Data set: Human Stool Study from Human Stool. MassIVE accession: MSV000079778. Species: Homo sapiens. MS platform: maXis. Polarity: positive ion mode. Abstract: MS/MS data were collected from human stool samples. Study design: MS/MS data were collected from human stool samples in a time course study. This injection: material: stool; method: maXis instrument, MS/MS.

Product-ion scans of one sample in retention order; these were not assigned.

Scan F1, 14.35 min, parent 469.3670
- ++++ (> 70 %): 467.516 466.529 343.209 317.289 303.122 252.201
- +++ (30–70 %): 467.354 467.102 432.808 421.335 401.285 399.190 398.106 345.149 344.160 328.108 315.176 313.262 298.108 215.032 213.020 211.020 203.012 199.068 199.019 183.214 178.985 107.082

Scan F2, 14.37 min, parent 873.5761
- ++++ (> 70 %): 873.574
- + (≤ 10 %): 871.624 866.065 853.579 738.465 737.471 680.435 679.432 622.402 621.407 621.394 603.388 564.368 563.360 505.323 448.305 447.401 447.281 390.251 389.241 387.207 331.209 330.195 186.122 175.128 159.128 158.145 157.098

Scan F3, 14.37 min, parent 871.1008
- ++++ (> 70 %): 679.438 447.267 389.244
- +++ (30–70 %): 854.571 795.520 738.472 737.488 622.409 621.399 564.368 563.351 506.333 505.320 448.292 371.230 331.201 234.181 175.129 157.119 157.099 117.089
- ++ (10–30 %): 859.549 853.548 680.440 429.274 313.216 215.137 206.139

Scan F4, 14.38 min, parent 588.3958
- ++++ (> 70 %): 563.359 505.316 389.236 175.126
- +++ (30–70 %): 554.339 545.402 503.312 496.319 449.296 447.277 439.298 438.775 409.748 409.253 380.243 371.227 313.198 233.172 174.054

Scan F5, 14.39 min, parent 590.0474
- ++++ (> 70 %): 590.047
- + (≤ 10 %): 587.083 585.161 584.632 563.352 545.362 505.322 503.295 487.297 475.315 467.293 447.284 445.268 409.245 395.258 389.302 389.241 380.229 351.207 157.094 154.922 117.087

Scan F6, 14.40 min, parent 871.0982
- ++++ (> 70 %): 447.279 186.118
- +++ (30–70 %): 796.513 795.512 737.478 679.439 622.409 621.403 563.360 506.328 505.322 389.238 291.216 244.154 233.168 175.128 157.117 117.088
- ++ (10–30 %): 853.548 836.561 738.490 680.436 564.360 448.276 215.144 197.107 157.099 115.070

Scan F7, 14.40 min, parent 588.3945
- ++++ (> 70 %): 505.317 447.277 438.269 389.234 117.087
- +++ (30–70 %): 563.381 563.338 496.327 467.791 448.285 439.269 410.257 409.254 371.236 351.216 331.201 233.170 186.118 175.128 115.077
- ++ (10–30 %): 561.338 429.278 409.755 400.244 380.225 284.171

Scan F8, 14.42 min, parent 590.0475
- ++++ (> 70 %): 590.047
- + (≤ 10 %): 587.414 563.356 505.317 467.293 448.279 447.281 438.270 429.261 409.252 390.241 389.239 387.229 380.238 379.227 351.210 332.195 331.202 313.188 244.165 215.137 175.124 174.067 157.100

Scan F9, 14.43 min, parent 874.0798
- ++++ (> 70 %): 874.076
- + (≤ 10 %): 872.565 855.598 853.568 796.600 795.530 738.494 737.478 679.436 622.401 621.394 564.361 563.354 506.329 505.317 448.277 447.277 389.240 331.192 302.202 291.211 233.169 197.109 186.117 175.125 157.117 157.096 117.087

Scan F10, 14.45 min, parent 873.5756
- ++++ (> 70 %): 873.575
- + (≤ 10 %): 854.573 853.558 796.522 795.518 738.492 737.483 680.443 679.441 622.405 621.400 619.373 564.363 563.355 506.316 505.319 448.281 447.275 389.233 331.199 302.201 273.181 233.164 215.139 186.116 175.125 157.099 117.089

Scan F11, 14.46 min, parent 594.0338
- ++++ (> 70 %): 590.713
- +++ (30–70 %): 591.375 591.051
- ++ (10–30 %): 591.725 590.379 590.055 563.355 505.322 365.134
- + (≤ 10 %): 592.179 591.456 590.802 590.431 589.998 589.746 564.361 447.281 442.766 421.197 389.243 346.171 310.162 309.079 305.072 249.053 203.086 191.014 176.060

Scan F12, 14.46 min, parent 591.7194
- ++++ (> 70 %): 590.047
- + (≤ 10 %): 589.928 589.802 589.704 589.361 564.360 563.357 545.359 505.318 496.311 468.309 467.786 447.281 429.267 409.256 389.234 365.138 351.206 342.204 331.199 307.087 247.041 189.006 155.060
